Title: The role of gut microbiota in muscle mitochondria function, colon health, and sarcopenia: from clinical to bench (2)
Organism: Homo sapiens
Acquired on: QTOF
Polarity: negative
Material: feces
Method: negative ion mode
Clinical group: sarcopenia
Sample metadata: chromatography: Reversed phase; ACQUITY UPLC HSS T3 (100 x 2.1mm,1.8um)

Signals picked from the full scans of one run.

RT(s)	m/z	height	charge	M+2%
129	285.056	1.1e3	-	-
129	449.914	4.0e2	-	-
129	117.056	3.3e2	-	-
130	325.052	4.3e2	-	-
130	631.162	4.0e2	-	-
130	595.185	3.9e2	-	-
130	222.952	3.7e2	-	-
130	211.083	9.2e2	-	-
130	314.124	7.4e2	-	-
131	236.059	6.0e2	-	-
131	315.083	3.9e2	-	-
131	113.036	1.4e3	-	-
131	531.102	7.5e2	-	-
131	277.092	4.6e2	-	-
131	145.863	3.1e2	-	-
132	393.893	2.9e2	-	-
132	512.123	2.6e2	-	-
133	189.077	9.5e2	-	-
133	153.056	7.3e2	-	-
133	615.267	3.9e2	-	-
133	222.830	2.9e2	-	-
134	498.143	6.5e2	-	-
134	115.040	4.2e2	-	-
134	189.041	3.6e2	-	-
134	142.033	1.4e3	-	-
134	186.023	8.9e2	-	-
134	187.061	6.5e2	-	-
134	494.158	4.4e2	-	-
135	411.941	1.1e3	-	-
135	449.915	6.7e2	-	-
135	413.938	6.2e2	-	-
135	430.176	5.5e2	-	-
135	168.042	5.0e2	-	-
135	113.024	3.1e2	-	-
135	350.073	8.6e2	-	-
135	447.917	8.1e2	-	-
135	233.102	6.7e2	-	-
135	447.113	6.1e2	-	-
135	355.150	3.8e2	-	-
135	232.975	2.9e2	-	-
135	466.152	2.8e2	-	-
136	540.155	9.6e2	-	-
136	513.135	8.6e2	-	-
136	111.021	4.4e2	-	-
136	575.127	4.2e2	-	-
136	162.056	4.1e2	-	-
136	206.046	1.3e3	-	-
136	477.160	9.2e2	-	-
136	291.989	3.0e2	-	-
137	185.082	7.4e2	-	-
137	178.050	4.5e2	-	-
137	179.841	2.9e2	-	-
137	223.061	2.9e2	-	-
138	99.009	5.9e2	-	-
138	198.078	7.7e2	-	-
138	94.031	4.7e2	-	-
138	136.077	4.2e2	-	-
138	323.053	3.9e2	-	-
139	124.041	7.3e2	-	-
139	210.077	4.3e2	-	-
139	257.066	3.6e2	-	-
139	269.066	7.1e2	-	-
139	347.097	4.4e2	-	-
139	315.001	4.1e2	-	-
139	309.045	3.6e2	-	-
140	110.036	5.6e2	-	-
140	138.030	5.0e2	-	-
140	194.045	3.9e2	-	-
140	453.193	3.8e2	-	-
140	293.019	3.4e2	-	-
140	280.030	3.3e2	-	-
140	258.047	3.2e2	-	-
142	329.873	6.0e2	-	-
142	327.876	6.0e2	-	-
142	168.031	5.9e2	-	-
142	207.107	3.2e2	-	-
142	109.030	7.6e2	-	-
142	93.035	5.2e2	-	-
142	388.171	3.3e2	-	-
143	494.114	4.1e2	-	-
144	289.092	6.7e2	-	-
144	229.156	7.1e2	-	-
144	307.889	7.1e2	-	-
145	269.915	1.3e3	-	-
145	305.891	7.7e2	-	-
145	81.035	6.5e2	-	-
145	271.912	6.2e2	-	-
145	167.034	5.2e2	-	-
145	202.145	2.9e2	-	-
145	201.834	2.7e2	-	-
145	593.170	2.5e2	-	-
146	200.030	9.2e2	-	-
146	187.061	6.7e2	-	-
146	155.072	4.4e2	-	-
146	124.891	2.8e2	-	-
147	189.076	1.3e3	-	-
147	222.952	2.6e2	-	-
147	116.928	3.6e2	-	-
147	97.960	3.4e2	-	-
148	513.138	6.4e2	-	-
